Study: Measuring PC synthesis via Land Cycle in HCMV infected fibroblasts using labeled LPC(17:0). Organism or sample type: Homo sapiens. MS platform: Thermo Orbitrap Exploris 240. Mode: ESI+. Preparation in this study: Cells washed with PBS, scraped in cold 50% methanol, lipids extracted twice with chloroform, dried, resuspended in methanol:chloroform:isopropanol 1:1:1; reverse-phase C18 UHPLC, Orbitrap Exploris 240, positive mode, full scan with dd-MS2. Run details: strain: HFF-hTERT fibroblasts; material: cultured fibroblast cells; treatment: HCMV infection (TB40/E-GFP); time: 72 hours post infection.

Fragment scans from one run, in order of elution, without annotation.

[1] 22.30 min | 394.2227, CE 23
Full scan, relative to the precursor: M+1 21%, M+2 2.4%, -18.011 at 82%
- {50.071, 727}
- {55.024, 775}
- {63.906, 880}
- {67.057, 780}
- {149.064, 785}
- {209.118, 946}
- {213.160, 815}
- {252.817, 1000}

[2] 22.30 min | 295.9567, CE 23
- {85.131, 1000}
- {96.743, 940}
- {144.679, 817}
- {148.117, 887}
- {209.020, 981}

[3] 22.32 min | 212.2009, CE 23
- {51.162, 72}
- {54.292, 67}
- {60.419, 69}
- {86.297, 69}
- {146.332, 70}
- {175.723, 77}
- {212.201, 1000}

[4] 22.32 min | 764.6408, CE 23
- {82.951, 150}
- {97.119, 186}
- {102.128, 498}
- {202.824, 166}
- {265.121, 177}
- {340.420, 172}
- {764.642, 1000}

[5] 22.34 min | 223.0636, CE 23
- {49.960, 156}
- {157.092, 157}
- {164.920, 198}
- {223.063, 1000}

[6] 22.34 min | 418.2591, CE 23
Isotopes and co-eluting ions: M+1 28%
- {71.965, 1000}
- {79.042, 797}
- {139.959, 899}
- {209.973, 791}
- {226.840, 976}
- {262.941, 947}
- {282.799, 823}

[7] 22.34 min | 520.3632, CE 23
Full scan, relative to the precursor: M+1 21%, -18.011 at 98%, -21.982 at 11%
- {89.096, 1000}
- {191.885, 752}
- {258.165, 677}
- {266.903, 658}
- {351.985, 843}
- {359.271, 720}
- {516.492, 825}

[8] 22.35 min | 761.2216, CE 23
- {184.073, 1000}
- {185.077, 47}
- {202.089, 32}
- {281.051, 24}
- {299.062, 38}
- {300.063, 41}
- {301.060, 30}
- {302.697, 22}
- {357.069, 25}
- {417.034, 23}
- {468.477, 21}
- {506.106, 32}

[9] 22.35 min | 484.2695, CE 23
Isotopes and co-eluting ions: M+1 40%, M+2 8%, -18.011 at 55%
- {79.869, 212}
- {81.090, 223}
- {203.886, 225}
- {225.168, 229}
- {372.296, 244}
- {484.275, 1000}

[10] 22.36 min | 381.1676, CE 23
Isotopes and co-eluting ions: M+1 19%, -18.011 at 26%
- {305.308, 30}
- {371.234, 28}
- {381.167, 1000}

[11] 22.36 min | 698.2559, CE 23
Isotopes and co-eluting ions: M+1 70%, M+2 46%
- {74.050, 435}
- {154.108, 503}
- {169.851, 581}
- {221.084, 909}
- {239.094, 995}
- {295.104, 999}
- {365.302, 431}
- {369.122, 1000}
- {419.152, 449}
- {632.432, 452}

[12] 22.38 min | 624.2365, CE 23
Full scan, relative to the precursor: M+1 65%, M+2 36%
- {196.172, 478}
- {239.095, 1000}
- {250.108, 610}
- {295.102, 823}
- {369.121, 617}
- {375.715, 541}
- {398.075, 600}
- {416.102, 590}
- {489.162, 592}

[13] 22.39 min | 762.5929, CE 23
- {164.921, 229}
- {184.074, 1000}
- {185.077, 240}
- {202.089, 273}
- {299.061, 146}
- {300.063, 173}
- {301.060, 175}
- {478.237, 128}
- {530.532, 162}
- {577.516, 650}
- {657.438, 154}

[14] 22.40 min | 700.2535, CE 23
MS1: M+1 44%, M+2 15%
- {174.948, 779}
- {181.836, 779}
- {280.347, 866}
- {369.120, 1000}
- {409.981, 754}

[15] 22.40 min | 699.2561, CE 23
- {154.889, 715}
- {221.084, 776}
- {224.965, 816}
- {259.139, 774}
- {360.388, 906}
- {469.561, 862}
- {546.191, 761}
- {627.366, 934}
- {638.264, 1000}

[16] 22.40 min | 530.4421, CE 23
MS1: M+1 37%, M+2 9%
- {131.044, 754}
- {253.950, 754}
- {400.192, 853}
- {440.016, 1000}
- {451.010, 942}
- {495.697, 787}
- {512.836, 886}

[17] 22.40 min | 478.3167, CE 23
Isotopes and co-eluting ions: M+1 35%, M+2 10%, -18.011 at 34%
- {60.922, 996}
- {62.904, 953}
- {89.891, 979}
- {99.048, 923}
- {146.842, 1000}
- {159.131, 808}
- {162.953, 978}
- {231.775, 868}
- {261.975, 812}
- {280.916, 826}

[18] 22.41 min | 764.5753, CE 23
- {85.033, 262}
- {88.978, 333}
- {100.991, 251}
- {102.128, 1000}
- {111.857, 267}
- {135.093, 211}
- {202.089, 499}
- {286.912, 238}
- {663.456, 300}

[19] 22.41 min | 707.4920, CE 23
- {90.108, 609}
- {184.074, 1000}
- {191.813, 639}
- {205.159, 519}
- {307.784, 661}
- {438.836, 611}
- {647.622, 662}
- {694.304, 626}

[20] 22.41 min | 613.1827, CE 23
- {70.003, 338}
- {141.815, 347}
- {356.070, 669}
- {357.067, 896}
- {358.067, 1000}
- {417.484, 386}
- {486.371, 357}
- {525.243, 378}
- {534.565, 345}

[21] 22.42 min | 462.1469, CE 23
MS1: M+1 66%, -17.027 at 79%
- {79.310, 926}
- {175.135, 907}
- {303.697, 1000}
- {397.467, 896}

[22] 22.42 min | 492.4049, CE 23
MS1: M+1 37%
- {55.336, 834}
- {306.567, 896}
- {320.571, 943}
- {398.560, 1000}
- {425.689, 900}

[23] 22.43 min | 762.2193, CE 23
- {80.948, 61}
- {184.073, 1000}
- {185.077, 168}
- {202.804, 44}
- {239.146, 51}
- {242.019, 45}
- {299.062, 49}
- {327.126, 43}
- {354.935, 54}
- {397.656, 40}
- {410.980, 40}
- {432.089, 48}
- {494.724, 45}
- {577.519, 177}
- {595.947, 44}
- {670.601, 54}

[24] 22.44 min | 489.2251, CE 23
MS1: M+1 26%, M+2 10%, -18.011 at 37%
- {184.078, 38}
- {202.089, 81}
- {214.936, 36}
- {265.948, 43}
- {377.191, 47}
- {418.993, 47}
- {489.225, 1000}

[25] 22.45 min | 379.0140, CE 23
- {54.929, 1000}
- {66.040, 794}
- {203.070, 921}
- {235.243, 848}
- {296.972, 792}

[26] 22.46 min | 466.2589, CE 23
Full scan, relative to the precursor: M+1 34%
- {201.853, 955}
- {284.772, 1000}
- {291.913, 971}

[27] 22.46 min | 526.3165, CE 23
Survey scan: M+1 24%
- {57.922, 538}
- {180.144, 665}
- {202.066, 1000}
- {323.132, 665}
- {497.231, 531}

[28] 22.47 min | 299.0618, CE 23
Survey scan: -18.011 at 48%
- {59.652, 946}
- {63.699, 846}
- {74.323, 748}
- {83.168, 719}
- {102.273, 1000}
- {102.587, 798}

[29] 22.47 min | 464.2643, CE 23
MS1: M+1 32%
- {96.054, 870}
- {111.863, 1000}
- {265.914, 982}
- {345.352, 788}
- {345.384, 897}

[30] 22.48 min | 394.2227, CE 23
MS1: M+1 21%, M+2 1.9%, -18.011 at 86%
- {51.137, 1000}
- {108.012, 828}
- {117.473, 825}
- {124.643, 793}
- {165.718, 819}
- {186.536, 851}
- {319.573, 887}
